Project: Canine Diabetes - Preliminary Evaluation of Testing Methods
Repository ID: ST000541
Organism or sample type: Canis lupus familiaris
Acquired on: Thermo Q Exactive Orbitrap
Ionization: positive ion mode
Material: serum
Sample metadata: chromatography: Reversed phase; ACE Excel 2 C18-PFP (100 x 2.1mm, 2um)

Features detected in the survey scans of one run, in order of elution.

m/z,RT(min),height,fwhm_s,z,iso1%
114.068,17.02,2.7e5,3,-,-
177.077,17.02,2.0e5,3,-,-
82.048,17.03,8.2e5,1,-,-
200.092,17.03,3.6e5,4,-,-
178.084,17.03,3.2e5,4,-,-
181.108,17.03,2.5e5,3,1,18
136.050,17.03,3.6e5,4,-,-
119.081,17.03,2.1e5,10,-,-
164.100,17.03,2.0e5,7,-,-
194.116,17.03,3.5e5,3,-,-
80.049,17.03,2.0e5,5,-,-
97.076,17.04,7.6e5,5,-,-
166.097,17.04,1.0e6,7,-,-
110.047,17.04,8.7e5,5,-,-
138.102,17.04,4.6e5,4,1,9
215.116,17.04,3.4e5,5,1,21
191.092,17.04,2.9e5,5,-,-
109.040,17.04,2.3e5,4,-,-
100.052,17.04,2.0e5,4,-,-
96.056,17.04,1.4e6,6,1,5
151.074,17.04,1.0e6,4,-,-
110.071,17.04,6.7e5,7,1,7
108.056,17.04,6.3e5,6,1,5
165.089,17.04,6.1e5,4,-,-
206.116,17.04,6.0e5,6,-,-
162.090,17.04,3.0e5,4,-,-
159.066,17.04,2.7e5,6,-,-
150.090,17.04,1.9e5,4,-,-
109.063,17.05,4.4e5,5,-,-
166.085,17.05,2.6e5,6,-,-
149.094,17.06,1.3e6,8,1,8
111.079,17.06,7.5e5,7,1,7
189.113,17.06,4.0e5,6,1,11
115.050,17.06,2.4e5,8,-,-
137.082,17.06,5.1e5,8,-,-
85.059,17.07,1.7e5,6,-,-
229.131,17.07,5.7e5,6,-,-
220.119,17.07,6.8e5,7,-,-
153.127,17.08,6.3e5,7,1,12
137.094,17.09,2.2e5,10,-,-
148.074,17.09,2.2e5,6,-,-
135.117,17.09,1.9e5,6,-,-
177.102,17.09,1.8e5,7,-,-
106.052,17.09,1.9e5,6,-,-
82.048,17.10,1.2e6,7,-,-
175.092,17.10,1.2e6,6,-,-
190.108,17.10,6.5e5,5,1,10
113.096,17.10,1.7e5,10,-,-
111.055,17.11,8.8e5,8,-,-
243.134,17.11,5.7e5,7,-,-
180.089,17.11,1.8e5,7,-,-
188.105,17.11,5.3e5,7,-,-
166.061,17.11,2.7e5,6,-,-
109.101,17.11,1.7e5,10,-,-
127.111,17.12,1.8e5,10,-,-
122.059,17.12,4.3e5,7,-,-
150.079,17.12,4.0e5,7,-,-
150.066,17.12,2.3e5,12,-,-
134.071,17.13,1.0e6,10,-,-
97.040,17.13,2.0e5,10,-,-
79.029,17.13,1.2e6,9,-,-
121.059,17.13,4.2e5,9,-,-
93.045,17.17,5.5e5,9,-,-
136.076,17.17,3.6e5,7,-,-
162.079,17.18,3.5e5,7,1,6
84.068,17.33,3.1e5,3,-,-
86.023,17.42,2.3e5,3,-,-
92.037,17.42,1.9e5,4,-,-
86.023,17.45,2.6e5,2,-,-
134.071,17.45,1.8e5,4,-,-
